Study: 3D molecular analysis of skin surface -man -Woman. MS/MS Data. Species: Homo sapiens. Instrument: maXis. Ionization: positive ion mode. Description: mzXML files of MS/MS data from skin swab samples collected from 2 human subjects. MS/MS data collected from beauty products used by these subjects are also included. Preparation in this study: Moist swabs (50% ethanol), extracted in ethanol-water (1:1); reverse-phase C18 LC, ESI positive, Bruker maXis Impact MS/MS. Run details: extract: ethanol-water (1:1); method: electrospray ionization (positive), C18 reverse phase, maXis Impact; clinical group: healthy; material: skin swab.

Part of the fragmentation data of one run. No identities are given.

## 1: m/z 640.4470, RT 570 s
strong (>30%): 640.4415
medium (5-30%): 115.1140 169.0850 226.9378 238.2224 257.0905 261.2077 283.2567 311.2728 352.8117 362.9323 411.3595 487.3753 610.4159 614.7459 615.0272 615.7333 618.7546 619.4232 623.8893 636.9292 637.4418 637.5293 637.8931 637.9725 638.4633 638.5380 638.6110

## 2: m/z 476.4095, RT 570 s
strong (>30%): 476.4138
medium (5-30%): 118.9660 162.1998 243.9270 362.9210 375.1673 383.1547 392.1363 395.3075 409.1624 439.3552 456.1459 473.3424 474.2739

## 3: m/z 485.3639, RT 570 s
strong (>30%): 105.0410 158.9564 441.3307 442.3337 448.0629 482.3747 483.3150 483.3500
medium (5-30%): 466.4437

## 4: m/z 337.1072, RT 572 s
strong (>30%): 337.1036
medium (5-30%): 104.0929 107.0416 258.7246 277.2382 292.7773 311.7901 317.7223 321.3084 333.9312

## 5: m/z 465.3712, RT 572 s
strong (>30%): 465.3683
medium (5-30%): 158.9618 191.9348 194.0334 226.9654 243.9380 328.7685 385.3367 419.3149 421.3429 422.8805 424.2117 425.1838 459.2940 463.2009 463.3937 463.7580
weak (<5%): 463.3594

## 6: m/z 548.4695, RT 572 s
strong (>30%): 142.9375 298.3513 511.2822 512.2913 532.8441 546.4307 548.4651
medium (5-30%): 232.1218 296.3264 338.2111 352.8389 379.2039 475.3768 481.2489 513.0867 514.4852 529.2996 530.3019 531.9808 532.4261 545.3920 545.4385 545.5024 546.3395 546.4880 546.5861
weak (<5%): 534.4396

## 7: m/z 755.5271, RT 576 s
strong (>30%): 171.0396 172.9686 240.0971 250.2059 319.1636 362.9303 487.1296 498.9336 708.1426 708.4763 722.4884 729.4492 729.8524 733.5026 740.8682 741.1553 752.0504 752.4866 752.5101 752.5542 752.6707 752.7416 753.0295 753.1294 753.2659 753.4716 753.5134 755.5244

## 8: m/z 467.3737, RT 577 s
strong (>30%): 465.3758 467.3705
medium (5-30%): 329.1609 352.8004 462.9125 465.1548 465.4510
weak (<5%): 404.7036

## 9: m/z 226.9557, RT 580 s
strong (>30%): 158.9641
medium (5-30%): 123.9759 140.1483 144.9603 145.9517 146.9754 158.8183 158.9965 160.9954 161.9666 184.9889 195.1378 213.1254 215.0415 225.1460 225.2020
weak (<5%): 163.9611

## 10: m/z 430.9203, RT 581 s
strong (>30%): 226.9526 429.3195
medium (5-30%): 96.9183 166.0934 174.0169 175.1161 184.8940 201.1160 203.1108 219.0262 224.8286 226.8925 227.1264 227.2134 227.9557 264.1040 294.9426 321.2394 349.7227 362.9244 363.2050 365.1345 428.2987 429.3625
weak (<5%): 163.0423 227.7388 227.7778

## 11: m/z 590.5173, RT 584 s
strong (>30%): 422.7539 557.3929 590.5150
medium (5-30%): 142.9430 246.8399 252.8835 305.1694 320.8842 323.2023 336.0953 337.2567 389.8392 476.9363 498.9172 511.2818 520.4574 525.4048 540.8918 556.3690 558.3896 570.0336 570.0717 585.2547 587.4138 587.4600 587.5604 588.5511 588.9343

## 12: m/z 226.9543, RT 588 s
strong (>30%): 158.9972
medium (5-30%): 90.9948 159.0441 160.0020 182.2298 185.0297

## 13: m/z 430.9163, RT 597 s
strong (>30%): 226.9504
medium (5-30%): 158.9613 294.9380 362.9211
weak (<5%): 90.9715 121.1575 126.0252 132.9826 134.0866 158.0190 165.0587 169.8620 184.8858 222.0379 226.9044 295.9517 296.9935 325.0173 338.3048 362.9583 365.1180 365.1401 373.1609 428.7393 430.9212

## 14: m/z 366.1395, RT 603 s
strong (>30%): 158.9208 220.9328 226.9491 288.2096 297.1784 310.8542 324.3355 335.2326 336.8636 358.8893 362.1203 366.1395
